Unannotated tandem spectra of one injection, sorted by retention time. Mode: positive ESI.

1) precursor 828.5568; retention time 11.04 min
{168.042: 32 | 184.070: 52 | 277.105: 57 | 288.157: 39 | 295.113: 149 | 296.115: 54 | 297.128: 32 | 304.154: 30 | 316.146: 40 | 332.146: 74 | 334.160: 323 | 335.166: 48 | 350.166: 64 | 351.175: 34 | 352.172: 157 | 353.169: 30 | 355.138: 33 | 392.171: 54 | 393.174: 49 | 394.185: 37 | 457.297: 30 | 465.295: 85 | 768.540: 63 | 769.536: 52 | 770.554: 57 | 771.570: 53 | 825.596: 43 | 828.555: 1000}

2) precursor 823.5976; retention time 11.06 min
{288.170: 166 | 295.117: 158 | 306.166: 301 | 312.243: 164 | 332.146: 319 | 334.163: 859 | 335.164: 517 | 343.197: 250 | 350.155: 263 | 350.218: 156 | 352.173: 1000 | 353.172: 170 | 374.157: 924 | 376.164: 221 | 389.204: 313 | 390.207: 156 | 392.165: 473 | 393.173: 202 | 394.175: 177 | 412.207: 185 | 448.232: 655 | 449.235: 225 | 462.290: 164 | 463.272: 187 | 477.321: 221 | 487.360: 160 | 768.537: 240 | 821.540: 349}

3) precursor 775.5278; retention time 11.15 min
{95.079: 91 | 150.100: 83 | 152.118: 79 | 184.068: 256 | 191.066: 84 | 191.101: 96 | 227.011: 83 | 251.087: 107 | 263.090: 73 | 263.132: 91 | 279.159: 90 | 280.092: 126 | 281.289: 84 | 309.271: 84 | 316.210: 86 | 325.078: 83 | 327.098: 151 | 341.001: 75 | 434.878: 82 | 554.131: 91 | 647.448: 102 | 649.438: 89 | 651.467: 84 | 663.397: 89 | 667.532: 105 | 692.464: 78 | 773.603: 83 | 775.529: 1000}

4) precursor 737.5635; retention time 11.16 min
{181.046: 378 | 182.049: 101 | 205.087: 101 | 234.140: 208 | 239.087: 150 | 244.126: 109 | 251.087: 649 | 253.069: 121 | 258.144: 259 | 262.136: 125 | 269.101: 105 | 280.149: 144 | 288.118: 125 | 290.133: 155 | 298.110: 97 | 302.134: 114 | 306.134: 259 | 308.146: 1000 | 309.150: 235 | 326.158: 104 | 330.128: 106 | 348.141: 544 | 349.143: 86 | 353.156: 104 | 404.198: 179 | 550.406: 106 | 734.483: 213 | 735.490: 219}

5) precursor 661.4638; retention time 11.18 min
{113.131: 93 | 153.086: 99 | 169.044: 86 | 211.094: 83 | 216.173: 104 | 220.975: 90 | 222.079: 95 | 230.985: 98 | 233.031: 113 | 252.962: 85 | 256.009: 90 | 261.105: 82 | 271.177: 99 | 288.240: 80 | 318.084: 82 | 335.238: 82 | 339.200: 88 | 405.913: 104 | 454.958: 88 | 470.045: 98 | 477.316: 168 | 478.326: 80 | 549.341: 230 | 550.339: 88 | 551.320: 85 | 658.519: 95 | 659.205: 85 | 661.462: 1000}

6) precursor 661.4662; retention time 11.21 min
{158.954: 120 | 168.993: 120 | 178.169: 104 | 201.104: 91 | 203.897: 106 | 207.064: 109 | 223.058: 101 | 235.959: 94 | 245.196: 126 | 284.276: 113 | 297.210: 118 | 352.893: 93 | 352.942: 93 | 377.193: 98 | 395.205: 106 | 409.347: 113 | 420.274: 93 | 477.319: 236 | 478.319: 200 | 489.373: 104 | 517.410: 106 | 549.335: 162 | 550.355: 131 | 595.799: 96 | 658.502: 199 | 659.453: 146 | 659.530: 121 | 661.468: 1000}

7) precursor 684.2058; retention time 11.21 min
{147.061: 263 | 185.985: 208 | 207.035: 234 | 221.079: 422 | 222.084: 208 | 223.063: 280 | 225.040: 457 | 226.041: 199 | 239.094: 413 | 267.000: 221 | 281.054: 223 | 285.004: 351 | 299.058: 210 | 300.058: 329 | 313.116: 212 | 341.017: 424 | 343.011: 201 | 355.070: 631 | 356.070: 219 | 357.067: 227 | 359.025: 1000 | 360.031: 320 | 361.024: 201 | 362.032: 205 | 429.091: 521 | 430.089: 541 | 431.086: 404 | 684.206: 199}

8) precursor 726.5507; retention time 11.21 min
{101.065: 451 | 133.085: 93 | 194.127: 129 | 205.084: 196 | 208.128: 111 | 210.073: 115 | 233.021: 171 | 237.074: 113 | 250.144: 1000 | 250.188: 91 | 251.089: 214 | 251.144: 99 | 252.088: 95 | 256.097: 90 | 269.100: 456 | 280.159: 155 | 293.170: 173 | 294.134: 398 | 295.133: 138 | 296.895: 97 | 382.221: 232 | 383.217: 108 | 400.232: 106 | 442.278: 111 | 554.408: 171 | 605.544: 148 | 666.536: 195 | 667.528: 95}

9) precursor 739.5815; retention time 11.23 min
{177.089: 32 | 205.084: 34 | 215.064: 31 | 223.093: 80 | 233.081: 99 | 251.090: 428 | 252.094: 53 | 262.142: 46 | 269.101: 1000 | 270.104: 114 | 290.139: 67 | 306.133: 43 | 308.150: 335 | 309.153: 46 | 311.113: 39 | 326.162: 85 | 348.145: 62 | 381.227: 55 | 684.518: 32}

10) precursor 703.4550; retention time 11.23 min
{97.105: 133 | 106.067: 116 | 117.084: 111 | 119.080: 235 | 120.970: 89 | 133.084: 118 | 162.044: 90 | 175.031: 101 | 184.071: 101 | 198.225: 102 | 207.057: 96 | 226.948: 126 | 251.231: 118 | 264.231: 89 | 268.269: 90 | 274.887: 113 | 311.076: 123 | 406.881: 107 | 418.254: 102 | 525.426: 114 | 545.411: 94 | 561.601: 90 | 569.382: 94 | 649.456: 94 | 699.644: 90 | 700.649: 96 | 701.501: 464 | 703.455: 1000}

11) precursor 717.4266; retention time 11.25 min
{46.013: 47 | 151.106: 102 | 151.147: 45 | 184.068: 127 | 212.061: 43 | 221.194: 49 | 226.952: 43 | 234.157: 46 | 262.144: 42 | 352.889: 49 | 364.188: 52 | 365.179: 55 | 367.931: 42 | 419.226: 51 | 441.222: 74 | 442.209: 56 | 497.277: 1000 | 498.281: 321 | 499.287: 77 | 538.298: 51 | 587.428: 44 | 600.158: 44 | 605.561: 47 | 647.452: 131 | 647.505: 45 | 648.453: 117 | 649.455: 64 | 717.424: 164}

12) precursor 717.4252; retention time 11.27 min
{98.980: 109 | 117.079: 104 | 133.083: 126 | 184.071: 198 | 194.159: 104 | 195.158: 109 | 211.057: 99 | 216.914: 140 | 243.133: 118 | 243.914: 102 | 251.186: 101 | 256.128: 107 | 289.156: 109 | 306.136: 114 | 355.068: 104 | 365.174: 107 | 427.298: 101 | 441.212: 165 | 443.220: 102 | 496.702: 106 | 496.968: 102 | 497.277: 1000 | 498.284: 152 | 499.274: 145 | 562.452: 111 | 647.455: 227 | 683.448: 104 | 717.420: 157}

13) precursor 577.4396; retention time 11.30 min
{101.069: 160 | 111.110: 85 | 123.113: 98 | 148.000: 71 | 151.105: 77 | 162.996: 74 | 165.096: 77 | 168.940: 78 | 172.036: 102 | 173.130: 93 | 190.016: 70 | 195.113: 70 | 218.919: 70 | 220.056: 71 | 226.945: 74 | 233.022: 82 | 251.159: 247 | 295.191: 112 | 296.181: 106 | 351.167: 70 | 372.165: 71 | 376.021: 85 | 405.864: 70 | 424.798: 114 | 534.276: 73 | 574.420: 84 | 575.427: 131 | 577.438: 1000}

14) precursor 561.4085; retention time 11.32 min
{82.937: 161 | 101.068: 125 | 105.064: 161 | 168.034: 125 | 176.064: 136 | 194.017: 161 | 202.000: 116 | 226.946: 219 | 230.982: 132 | 237.149: 154 | 250.165: 165 | 255.129: 127 | 263.735: 116 | 276.948: 130 | 281.910: 127 | 299.298: 125 | 310.329: 201 | 339.172: 121 | 343.134: 121 | 449.278: 455 | 449.324: 219 | 450.291: 196 | 499.464: 123 | 559.371: 208 | 559.411: 205 | 559.462: 138 | 559.516: 949 | 561.406: 1000}

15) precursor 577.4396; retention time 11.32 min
{132.096: 131 | 133.097: 110 | 154.135: 83 | 158.963: 79 | 169.043: 93 | 171.161: 90 | 176.060: 83 | 176.086: 85 | 195.174: 77 | 205.151: 85 | 207.167: 99 | 216.918: 96 | 234.146: 88 | 234.895: 76 | 237.137: 79 | 253.137: 124 | 288.935: 79 | 295.185: 495 | 296.205: 79 | 385.150: 74 | 392.665: 102 | 463.297: 161 | 466.730: 97 | 515.401: 87 | 575.208: 82 | 575.386: 138 | 575.424: 247 | 577.440: 1000}

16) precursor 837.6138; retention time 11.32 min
{139.070: 43 | 261.139: 44 | 277.104: 62 | 282.145: 52 | 295.113: 222 | 296.118: 47 | 300.154: 91 | 307.076: 43 | 310.146: 41 | 318.170: 79 | 328.149: 147 | 346.163: 592 | 347.165: 381 | 348.169: 101 | 349.166: 79 | 364.172: 1000 | 365.175: 157 | 382.175: 43 | 476.301: 97 | 537.350: 62 | 648.454: 48 | 661.451: 63 | 662.463: 72 | 730.484: 43 | 782.556: 65 | 833.531: 177 | 834.543: 142 | 835.557: 57}

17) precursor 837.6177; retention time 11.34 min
{72.924: 51 | 124.079: 72 | 175.138: 51 | 195.794: 51 | 208.003: 51 | 218.929: 52 | 272.158: 56 | 282.147: 69 | 295.116: 100 | 296.127: 67 | 300.157: 103 | 318.166: 132 | 328.157: 72 | 329.158: 53 | 346.163: 946 | 347.165: 237 | 355.135: 51 | 356.144: 49 | 364.173: 1000 | 365.177: 334 | 366.178: 74 | 424.198: 62 | 458.284: 61 | 476.301: 221 | 477.302: 70 | 833.536: 113 | 834.536: 155 | 835.570: 55}

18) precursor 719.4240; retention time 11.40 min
{61.039: 104 | 83.056: 214 | 84.071: 101 | 162.049: 139 | 184.072: 277 | 185.086: 100 | 189.088: 119 | 207.116: 89 | 225.074: 226 | 230.983: 104 | 243.083: 94 | 262.102: 179 | 307.674: 97 | 363.185: 94 | 392.384: 94 | 442.086: 101 | 498.277: 148 | 518.580: 95 | 549.346: 122 | 601.434: 243 | 602.429: 135 | 606.559: 141 | 640.141: 98 | 659.508: 97 | 661.465: 1000 | 662.469: 507 | 663.469: 95 | 717.428: 129}

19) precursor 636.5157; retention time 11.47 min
{86.060: 116 | 122.063: 116 | 162.994: 109 | 168.109: 155 | 177.111: 137 | 179.068: 148 | 191.014: 146 | 207.061: 161 | 208.072: 142 | 225.006: 120 | 225.072: 1000 | 226.099: 137 | 226.951: 129 | 230.946: 112 | 234.031: 133 | 243.083: 236 | 264.123: 302 | 265.125: 120 | 282.150: 133 | 355.211: 122 | 431.986: 112 | 456.804: 120 | 462.887: 129 | 464.509: 127 | 508.569: 112 | 508.972: 131 | 549.612: 157 | 571.054: 129}

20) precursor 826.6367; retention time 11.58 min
{235.104: 140 | 236.108: 154 | 261.072: 250 | 263.084: 341 | 264.089: 184 | 264.121: 138 | 279.087: 224 | 279.151: 142 | 280.092: 144 | 307.081: 579 | 308.086: 160 | 324.298: 138 | 325.091: 387 | 335.144: 244 | 345.216: 198 | 381.155: 1000 | 382.154: 242 | 388.244: 461 | 389.212: 349 | 437.216: 216 | 445.278: 140 | 501.330: 136 | 661.461: 148 | 756.533: 361 | 757.531: 399 | 757.579: 190 | 765.567: 162 | 824.665: 168}

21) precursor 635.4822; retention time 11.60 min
{158.958: 102 | 188.069: 115 | 191.129: 79 | 219.170: 74 | 221.134: 72 | 225.071: 194 | 227.956: 89 | 230.245: 87 | 264.120: 83 | 265.249: 74 | 311.292: 83 | 319.113: 85 | 353.220: 66 | 353.244: 126 | 355.221: 108 | 368.410: 79 | 378.261: 87 | 429.284: 109 | 517.420: 79 | 525.382: 85 | 576.433: 85 | 585.644: 64 | 625.104: 74 | 632.476: 74 | 633.374: 81 | 633.464: 92 | 633.534: 123 | 635.487: 1000}

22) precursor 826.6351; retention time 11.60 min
{101.069: 158 | 157.915: 167 | 166.094: 148 | 219.076: 141 | 233.079: 242 | 244.787: 153 | 263.093: 183 | 267.083: 198 | 279.089: 242 | 285.095: 249 | 289.069: 165 | 307.077: 1000 | 319.163: 144 | 323.281: 200 | 323.896: 151 | 325.091: 454 | 333.235: 148 | 335.147: 174 | 345.216: 249 | 381.150: 503 | 382.155: 242 | 407.211: 235 | 456.231: 144 | 478.317: 151 | 502.397: 148 | 557.897: 183 | 650.465: 151 | 766.584: 169}

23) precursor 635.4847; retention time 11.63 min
{154.104: 105 | 179.061: 117 | 180.100: 138 | 187.141: 112 | 207.062: 206 | 224.149: 155 | 225.079: 155 | 236.126: 117 | 280.111: 115 | 324.298: 110 | 337.189: 124 | 340.666: 119 | 353.233: 112 | 371.209: 124 | 379.202: 117 | 439.977: 115 | 485.386: 112 | 488.545: 169 | 503.919: 134 | 563.202: 108 | 575.416: 108 | 587.394: 103 | 605.457: 131 | 606.911: 108 | 607.435: 152 | 632.398: 136 | 633.461: 162 | 635.485: 1000}

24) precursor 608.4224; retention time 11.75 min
{89.051: 37 | 163.149: 32 | 201.175: 47 | 212.145: 35 | 235.004: 35 | 255.226: 35 | 283.255: 29 | 290.138: 42 | 300.079: 42 | 325.320: 29 | 335.065: 30 | 336.078: 29 | 405.295: 25 | 406.873: 37 | 470.189: 33 | 484.219: 33 | 486.361: 33 | 506.400: 25 | 522.232: 35 | 529.096: 29 | 565.268: 35 | 575.546: 39 | 579.981: 35 | 601.758: 24 | 605.582: 34 | 606.379: 26 | 606.537: 35 | 608.421: 1000}

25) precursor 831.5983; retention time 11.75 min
{124.080: 71 | 169.132: 79 | 203.122: 74 | 243.288: 85 | 245.065: 90 | 247.166: 100 | 250.872: 96 | 263.086: 87 | 267.085: 128 | 279.082: 76 | 279.115: 100 | 280.092: 112 | 283.095: 112 | 285.092: 167 | 286.103: 71 | 309.078: 94 | 335.215: 76 | 356.063: 100 | 389.210: 74 | 460.302: 103 | 509.353: 74 | 575.442: 87 | 662.596: 79 | 719.464: 73 | 749.372: 90 | 767.178: 74 | 827.783: 73 | 831.598: 1000}

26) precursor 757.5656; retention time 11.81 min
{102.072: 144 | 115.107: 132 | 175.133: 124 | 184.070: 315 | 186.137: 157 | 223.065: 320 | 233.027: 134 | 235.057: 169 | 253.066: 231 | 254.078: 128 | 265.109: 138 | 285.139: 130 | 286.029: 122 | 295.076: 142 | 299.062: 140 | 320.150: 313 | 355.141: 124 | 360.020: 124 | 429.085: 171 | 429.283: 128 | 432.241: 192 | 515.486: 138 | 582.875: 136 | 645.446: 190 | 646.432: 122 | 697.513: 153 | 730.382: 122 | 757.570: 1000}

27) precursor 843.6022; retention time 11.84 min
{110.070: 99 | 133.107: 87 | 175.136: 89 | 177.114: 117 | 184.066: 95 | 215.163: 89 | 250.113: 94 | 262.183: 86 | 279.098: 94 | 298.974: 92 | 318.173: 84 | 319.078: 84 | 323.164: 95 | 328.143: 109 | 347.177: 105 | 391.227: 90 | 392.222: 87 | 526.925: 84 | 563.223: 132 | 590.549: 90 | 676.492: 86 | 712.277: 94 | 714.469: 102 | 730.445: 87 | 775.537: 140 | 778.549: 92 | 815.694: 95 | 843.604: 1000}

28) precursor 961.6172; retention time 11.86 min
{111.060: 143 | 205.094: 107 | 272.697: 116 | 291.159: 134 | 321.129: 114 | 367.128: 114 | 385.170: 123 | 398.033: 147 | 410.929: 109 | 423.203: 181 | 425.203: 98 | 476.009: 100 | 479.255: 158 | 506.826: 98 | 510.884: 105 | 553.360: 112 | 604.779: 100 | 658.692: 138 | 692.836: 96 | 745.143: 98 | 840.982: 123 | 901.595: 98 | 957.180: 100 | 957.655: 217 | 958.654: 712 | 959.654: 411 | 960.024: 145 | 961.610: 1000}

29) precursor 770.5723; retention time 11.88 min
{123.084: 198 | 184.069: 221 | 194.996: 241 | 261.070: 278 | 262.076: 203 | 263.089: 584 | 265.068: 490 | 265.106: 241 | 267.085: 579 | 279.085: 639 | 283.073: 353 | 298.979: 258 | 307.078: 931 | 308.081: 573 | 309.131: 209 | 317.141: 315 | 325.090: 332 | 335.144: 358 | 341.160: 272 | 363.140: 201 | 381.149: 1000 | 382.159: 218 | 437.215: 584 | 438.216: 258 | 465.156: 201 | 511.285: 238 | 709.513: 235 | 768.528: 212}

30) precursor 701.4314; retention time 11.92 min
{115.077: 52 | 125.014: 48 | 133.102: 45 | 147.019: 49 | 149.099: 43 | 163.887: 50 | 226.952: 52 | 228.148: 53 | 243.090: 45 | 285.021: 47 | 289.963: 45 | 301.938: 45 | 335.218: 49 | 341.019: 52 | 355.025: 45 | 355.068: 58 | 367.081: 48 | 420.429: 46 | 439.420: 43 | 473.008: 49 | 497.285: 51 | 614.902: 49 | 625.397: 58 | 645.368: 1000 | 646.373: 508 | 647.370: 177 | 648.448: 45 | 687.380: 59}

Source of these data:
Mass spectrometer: maXis
Sample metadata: run type: blank
Data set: 3D WinCF Tubes
